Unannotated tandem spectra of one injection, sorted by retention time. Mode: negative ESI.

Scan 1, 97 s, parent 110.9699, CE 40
mz_values = { 58.5727, 65.9978, 86.7392, 94.1992 };
intensity_values = { 7177, 9999, 7455, 7690 };

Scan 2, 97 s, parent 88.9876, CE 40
mz_values = { 60.9924, 88.9876 };
intensity_values = { 9999, 6586 };

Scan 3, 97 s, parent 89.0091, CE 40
mz_values = { 60.9924 };
intensity_values = { 9999 };

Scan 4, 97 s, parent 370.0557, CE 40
mz_values = { 96.9599 };
intensity_values = { 9999 };

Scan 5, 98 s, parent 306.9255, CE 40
mz_values = { 90.9711, 144.9456, 216.9305 };
intensity_values = { 2846, 9999, 1528 };

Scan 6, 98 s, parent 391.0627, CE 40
mz_values = { 55.3466, 56.5620, 60.9926, 72.6207, 88.9877, 122.2161 };
intensity_values = { 401, 430, 2178, 430, 9999, 444 };

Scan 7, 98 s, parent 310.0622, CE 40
mz_values = { 109.0404, 128.9607, 140.0470, 148.9389, 152.9182, 188.2383, 229.8373, 238.8696, 272.0876 };
intensity_values = { 7826, 6010, 8105, 9999, 6508, 7045, 6103, 6767, 8573 };

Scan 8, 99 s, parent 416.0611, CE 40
mz_values = { 74.4440, 96.9598, 114.3128, 162.4100, 179.2987, 264.0305, 328.0088 };
intensity_values = { 626, 9999, 625, 734, 569, 648, 660 };

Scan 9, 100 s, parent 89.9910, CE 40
mz_values = { 60.9924, 61.9958, 89.9911 };
intensity_values = { 9999, 429, 551 };

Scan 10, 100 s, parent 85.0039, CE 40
mz_values = { 57.9928, 66.9920, 77.0836, 85.0039 };
intensity_values = { 483, 59, 64, 9999 };

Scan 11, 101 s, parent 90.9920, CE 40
mz_values = { 60.9925, 61.9959, 62.9967, 72.9925, 90.9921 };
intensity_values = { 8588, 4436, 9999, 2481, 9008 };

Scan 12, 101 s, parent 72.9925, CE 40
mz_values = { 60.4696, 72.9926 };
intensity_values = { 166, 9999 };

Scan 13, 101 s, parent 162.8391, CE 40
mz_values = { 59.0131, 69.8814, 72.9928, 73.0289, 100.9878, 118.9929, 162.8389 };
intensity_values = { 586, 341, 668, 373, 568, 2272, 9999 };

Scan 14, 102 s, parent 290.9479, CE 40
mz_values = { 61.8924, 74.9932, 128.0352, 128.9679, 143.0112, 162.8398, 172.9391, 200.9512, 215.2570, 261.2091 };
intensity_values = { 1089, 1892, 1498, 9999, 1090, 1126, 1119, 1239, 1181, 1128 };

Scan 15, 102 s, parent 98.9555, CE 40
mz_values = { 71.0135, 72.9927, 81.9530, 98.9558 };
intensity_values = { 131, 742, 393, 9999 };

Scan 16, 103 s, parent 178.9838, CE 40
mz_values = { 59.0132, 60.9924, 71.0133, 88.9876, 90.9979, 134.9680, 134.9882 };
intensity_values = { 2280, 2866, 1066, 9999, 953, 1041, 831 };

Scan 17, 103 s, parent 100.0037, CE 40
mz_values = { 72.9925, 100.0037 };
intensity_values = { 9999, 1235 };

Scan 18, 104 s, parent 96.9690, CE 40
mz_values = { 78.9585, 79.9569 };
intensity_values = { 9999, 9165 };

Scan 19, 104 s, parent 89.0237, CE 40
mz_values = { 60.9924, 89.0241 };
intensity_values = { 9999, 477 };

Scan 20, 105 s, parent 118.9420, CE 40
mz_values = { 72.9927, 75.0082, 95.9518, 100.9879, 118.9424 };
intensity_values = { 8539, 6674, 4069, 1025, 9999 };

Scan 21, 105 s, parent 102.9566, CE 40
mz_values = { 57.0338, 59.0132 };
intensity_values = { 555, 9999 };

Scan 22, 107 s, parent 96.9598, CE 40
mz_values = { 78.9585, 79.9569, 96.9599 };
intensity_values = { 489, 436, 9999 };

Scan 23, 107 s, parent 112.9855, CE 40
mz_values = { 68.9952 };
intensity_values = { 9999 };

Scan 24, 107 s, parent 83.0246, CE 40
mz_values = { 68.0009, 83.0247 };
intensity_values = { 129, 9999 };

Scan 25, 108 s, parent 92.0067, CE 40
mz_values = { 60.9924, 62.9967, 65.0139, 72.9928 };
intensity_values = { 1586, 6166, 9999, 3291 };

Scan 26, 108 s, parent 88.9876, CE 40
mz_values = { 60.9924, 88.9876 };
intensity_values = { 9999, 6547 };

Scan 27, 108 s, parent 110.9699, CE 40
mz_values = { 78.9590, 108.1488, 110.9699 };
intensity_values = { 6269, 5825, 9999 };

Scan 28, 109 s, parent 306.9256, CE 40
mz_values = { 90.9711, 144.9456, 216.9304 };
intensity_values = { 3181, 9999, 1321 };

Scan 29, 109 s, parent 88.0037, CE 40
mz_values = { 53.4535, 55.7996, 60.9925, 69.8410 };
intensity_values = { 467, 429, 9999, 442 };

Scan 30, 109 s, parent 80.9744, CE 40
mz_values = { 50.3991 };
intensity_values = { 9999 };

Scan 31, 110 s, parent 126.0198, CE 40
mz_values = { 51.7683, 56.5159, 82.0295, 107.3599 };
intensity_values = { 519, 431, 9999, 453 };

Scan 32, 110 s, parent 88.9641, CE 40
mz_values = { 60.9924 };
intensity_values = { 9999 };

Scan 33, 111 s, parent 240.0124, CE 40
mz_values = { 60.9928, 88.9878, 114.9514, 128.0353, 150.0172, 168.0287, 168.8913, 218.9768 };
intensity_values = { 489, 4929, 2898, 752, 9999, 595, 944, 493 };

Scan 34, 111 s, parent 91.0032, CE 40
mz_values = { 60.9926, 61.9959, 62.9968, 72.9928 };
intensity_values = { 9794, 6674, 9999, 2898 };

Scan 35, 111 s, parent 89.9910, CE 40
mz_values = { 60.9924, 61.9958, 89.9912 };
intensity_values = { 9999, 459, 485 };

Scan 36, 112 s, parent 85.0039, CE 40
mz_values = { 57.9927, 73.8963, 85.0039 };
intensity_values = { 690, 66, 9999 };

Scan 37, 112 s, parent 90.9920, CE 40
mz_values = { 60.9924, 61.9959, 62.9968, 72.9926, 90.9922 };
intensity_values = { 9999, 5087, 7939, 4680, 7397 };

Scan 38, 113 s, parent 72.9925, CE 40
mz_values = { 51.4244, 51.5835, 72.9927 };
intensity_values = { 173, 210, 9999 };

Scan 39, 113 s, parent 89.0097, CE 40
mz_values = { 60.9924 };
intensity_values = { 9999 };

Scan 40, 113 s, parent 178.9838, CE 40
mz_values = { 59.0131, 60.9924, 71.0133, 88.9877, 90.9977, 134.9682, 134.9883 };
intensity_values = { 1761, 2868, 1232, 9999, 1087, 1586, 663 };

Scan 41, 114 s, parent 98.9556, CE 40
mz_values = { 71.0134, 72.9926, 78.9587, 80.9632, 81.9527, 98.9557 };
intensity_values = { 204, 1440, 78, 104, 399, 9999 };

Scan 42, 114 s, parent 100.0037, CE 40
mz_values = { 72.9925, 100.0037 };
intensity_values = { 9999, 1104 };

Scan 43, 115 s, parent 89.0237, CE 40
mz_values = { 60.9924 };
intensity_values = { 9999 };

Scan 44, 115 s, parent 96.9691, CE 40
mz_values = { 78.9585, 79.9569 };
intensity_values = { 9999, 5165 };

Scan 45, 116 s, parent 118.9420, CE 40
mz_values = { 72.9927, 75.0082, 95.9520, 100.9879, 118.9424 };
intensity_values = { 9999, 7201, 2805, 1099, 5917 };

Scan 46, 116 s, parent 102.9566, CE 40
mz_values = { 59.0132, 74.9615 };
intensity_values = { 9999, 639 };

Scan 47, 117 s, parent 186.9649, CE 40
mz_values = { 60.9925, 88.9878, 96.9599, 142.9399 };
intensity_values = { 2580, 9999, 8417, 543 };

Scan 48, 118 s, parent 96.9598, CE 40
mz_values = { 78.9585, 79.9569, 96.9599 };
intensity_values = { 1078, 423, 9999 };

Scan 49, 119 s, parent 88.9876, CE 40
mz_values = { 60.9924, 88.9876 };
intensity_values = { 9999, 6611 };

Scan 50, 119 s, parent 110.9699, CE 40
mz_values = { 50.3889, 50.3916, 52.8899, 54.1147, 54.5338, 56.8124, 64.5043, 78.9587 };
intensity_values = { 4567, 4931, 5048, 5463, 5795, 4816, 5971, 9999 };

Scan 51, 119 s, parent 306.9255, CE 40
mz_values = { 90.9711, 144.9456, 216.9306 };
intensity_values = { 3215, 9999, 1383 };

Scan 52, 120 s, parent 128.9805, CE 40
mz_values = { 60.9926, 84.9904, 88.9879, 110.9700 };
intensity_values = { 1918, 1097, 9999, 7787 };

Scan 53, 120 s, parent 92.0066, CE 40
mz_values = { 60.9925, 62.9967, 63.0737, 65.0139, 72.9928 };
intensity_values = { 814, 6181, 619, 9999, 2411 };

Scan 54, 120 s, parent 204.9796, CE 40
mz_values = { 60.9924, 61.0097, 68.9512, 88.9876, 114.9543, 114.9851, 116.0046, 132.9956, 176.8988, 182.8847 };
intensity_values = { 1255, 1599, 597, 9999, 826, 955, 785, 1539, 1023, 693 };

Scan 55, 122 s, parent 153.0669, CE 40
mz_values = { 64.9983, 78.9586, 88.0722, 89.8594, 98.9842, 108.9890, 125.0470 };
intensity_values = { 5527, 998, 811, 989, 3398, 9999, 1943 };

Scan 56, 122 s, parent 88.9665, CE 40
mz_values = { 60.9924 };
intensity_values = { 9999 };

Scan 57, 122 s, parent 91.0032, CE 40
mz_values = { 60.9924, 61.9960, 62.9967, 72.9925 };
intensity_values = { 7963, 2197, 9999, 2795 };

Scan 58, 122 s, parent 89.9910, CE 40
mz_values = { 60.9924, 89.9912 };
intensity_values = { 9999, 568 };

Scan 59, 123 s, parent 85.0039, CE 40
mz_values = { 57.0341, 57.0837, 57.9928, 81.0788, 85.0039 };
intensity_values = { 95, 60, 627, 64, 9999 };

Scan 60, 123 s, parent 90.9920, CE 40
mz_values = { 60.9926, 61.9960, 62.9968, 72.9931, 90.9922 };
intensity_values = { 9442, 6894, 9999, 2016, 9403 };

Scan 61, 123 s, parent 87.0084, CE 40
mz_values = { 79.2343, 87.0083 };
intensity_values = { 437, 9999 };

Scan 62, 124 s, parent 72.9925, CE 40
mz_values = { 50.0641, 66.3425, 72.9925 };
intensity_values = { 157, 211, 9999 };

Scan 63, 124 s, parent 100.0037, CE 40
mz_values = { 72.9925, 100.0036 };
intensity_values = { 9999, 1210 };

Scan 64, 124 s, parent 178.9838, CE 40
mz_values = { 59.0132, 60.9924, 71.0133, 88.9877, 90.9976, 122.9591, 134.9682, 134.9884, 139.0071 };
intensity_values = { 1196, 2372, 799, 9999, 671, 400, 1284, 723, 407 };

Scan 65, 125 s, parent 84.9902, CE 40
mz_values = { 57.9927 };
intensity_values = { 9999 };

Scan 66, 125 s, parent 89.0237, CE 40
mz_values = { 60.9924 };
intensity_values = { 9999 };

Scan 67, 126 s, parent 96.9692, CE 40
mz_values = { 78.9585, 79.9568 };
intensity_values = { 9999, 1911 };

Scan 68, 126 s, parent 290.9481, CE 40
mz_values = { 74.9932, 128.9679, 136.9332, 158.9962, 163.8257, 257.0977 };
intensity_values = { 3674, 9999, 989, 1116, 936, 962 };

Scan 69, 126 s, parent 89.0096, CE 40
mz_values = { 60.9925 };
intensity_values = { 9999 };

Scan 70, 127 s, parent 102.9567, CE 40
mz_values = { 59.0131 };
intensity_values = { 9999 };

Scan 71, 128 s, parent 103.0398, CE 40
mz_values = { 59.0132, 103.0399 };
intensity_values = { 9999, 1433 };

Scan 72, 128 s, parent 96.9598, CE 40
mz_values = { 78.9585, 79.9570, 96.9599 };
intensity_values = { 2744, 467, 9999 };

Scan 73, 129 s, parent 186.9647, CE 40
mz_values = { 60.9924, 88.9878, 96.9598 };
intensity_values = { 1765, 9999, 2282 };

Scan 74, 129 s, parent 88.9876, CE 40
mz_values = { 60.9924, 88.9876 };
intensity_values = { 9999, 6679 };

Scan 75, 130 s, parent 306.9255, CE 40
mz_values = { 90.9711, 144.9456, 216.9305 };
intensity_values = { 2881, 9999, 1482 };

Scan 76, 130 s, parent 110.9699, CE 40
mz_values = { 68.3551, 104.9392 };
intensity_values = { 9389, 9999 };

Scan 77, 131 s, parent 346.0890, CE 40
mz_values = { 60.9925, 88.9876 };
intensity_values = { 1858, 9999 };

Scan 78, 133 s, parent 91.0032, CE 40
mz_values = { 60.9924, 61.9959, 62.9968, 72.9927 };
intensity_values = { 9999, 8383, 9511, 1979 };

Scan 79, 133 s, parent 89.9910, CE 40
mz_values = { 60.9924, 61.9958, 89.9911 };
intensity_values = { 9999, 438, 547 };

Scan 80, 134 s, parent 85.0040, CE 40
mz_values = { 57.9927, 73.0789, 85.0039 };
intensity_values = { 711, 72, 9999 };

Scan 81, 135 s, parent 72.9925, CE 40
mz_values = { 72.5898, 72.9925, 73.0289 };
intensity_values = { 169, 9999, 3352 };

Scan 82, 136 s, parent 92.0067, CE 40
mz_values = { 57.9166, 60.9926, 62.9968, 65.0138, 72.9926 };
intensity_values = { 785, 1693, 8417, 9999, 1695 };

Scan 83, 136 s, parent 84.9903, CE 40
mz_values = { 57.9928, 59.0652 };
intensity_values = { 9999, 1144 };

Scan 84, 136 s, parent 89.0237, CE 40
mz_values = { 60.9924 };
intensity_values = { 9999 };

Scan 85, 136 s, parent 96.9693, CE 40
mz_values = { 78.9585, 79.9568 };
intensity_values = { 9999, 1142 };

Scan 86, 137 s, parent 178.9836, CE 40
mz_values = { 59.0131, 60.9924, 71.0135, 88.9875, 90.9979, 134.9682, 134.9883 };
intensity_values = { 972, 2474, 742, 9999, 602, 1271, 460 };

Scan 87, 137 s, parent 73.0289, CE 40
mz_values = { 50.9920, 55.0181, 55.5652, 61.9882, 73.0289 };
intensity_values = { 149, 229, 146, 146, 9999 };

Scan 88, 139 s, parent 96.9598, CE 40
mz_values = { 78.9585, 79.9568, 96.9599 };
intensity_values = { 4733, 422, 9999 };

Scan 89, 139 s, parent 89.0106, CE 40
mz_values = { 60.9924 };
intensity_values = { 9999 };

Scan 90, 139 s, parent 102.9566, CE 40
mz_values = { 57.0338, 73.0289 };
intensity_values = { 9999, 4732 };

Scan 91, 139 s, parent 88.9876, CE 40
mz_values = { 60.9924, 88.9876 };
intensity_values = { 9999, 6547 };

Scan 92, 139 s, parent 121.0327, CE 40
mz_values = { 76.0391, 103.0221, 121.0304 };
intensity_values = { 9999, 552, 3486 };

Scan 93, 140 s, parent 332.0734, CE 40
mz_values = { 60.9925, 88.9877 };
intensity_values = { 1992, 9999 };

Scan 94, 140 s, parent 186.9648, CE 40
mz_values = { 60.9924, 88.9877, 96.9600, 103.0396 };
intensity_values = { 2163, 9999, 1086, 585 };

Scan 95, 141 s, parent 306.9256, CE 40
mz_values = { 90.9711, 144.9456, 216.9304 };
intensity_values = { 3051, 9999, 1356 };

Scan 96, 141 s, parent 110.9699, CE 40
mz_values = { 54.1062, 56.5824, 62.4228, 66.1995, 67.7364, 82.8766, 110.9694 };
intensity_values = { 7909, 6186, 6821, 7782, 6830, 7494, 9999 };

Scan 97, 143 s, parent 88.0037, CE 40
mz_values = { 60.9925 };
intensity_values = { 9999 };

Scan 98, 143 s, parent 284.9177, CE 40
mz_values = { 55.4322, 59.0291, 90.9712, 144.9462, 160.7667, 254.5864, 266.6122 };
intensity_values = { 4133, 4069, 3667, 9999, 4040, 4060, 4296 };

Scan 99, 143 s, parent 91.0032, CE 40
mz_values = { 60.9926, 60.9955, 61.9959, 62.9968 };
intensity_values = { 9125, 1249, 1894, 9999 };

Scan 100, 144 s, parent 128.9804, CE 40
mz_values = { 60.9925, 76.9190, 88.9876, 110.9700, 111.1415 };
intensity_values = { 4431, 1018, 9999, 6489, 982 };

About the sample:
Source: Canis lupus familiaris
Instrument: Thermo Q Exactive Orbitrap
This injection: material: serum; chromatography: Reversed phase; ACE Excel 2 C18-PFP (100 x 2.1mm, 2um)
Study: Canine Diabetes - Preliminary Evaluation of Testing Methods
Accession: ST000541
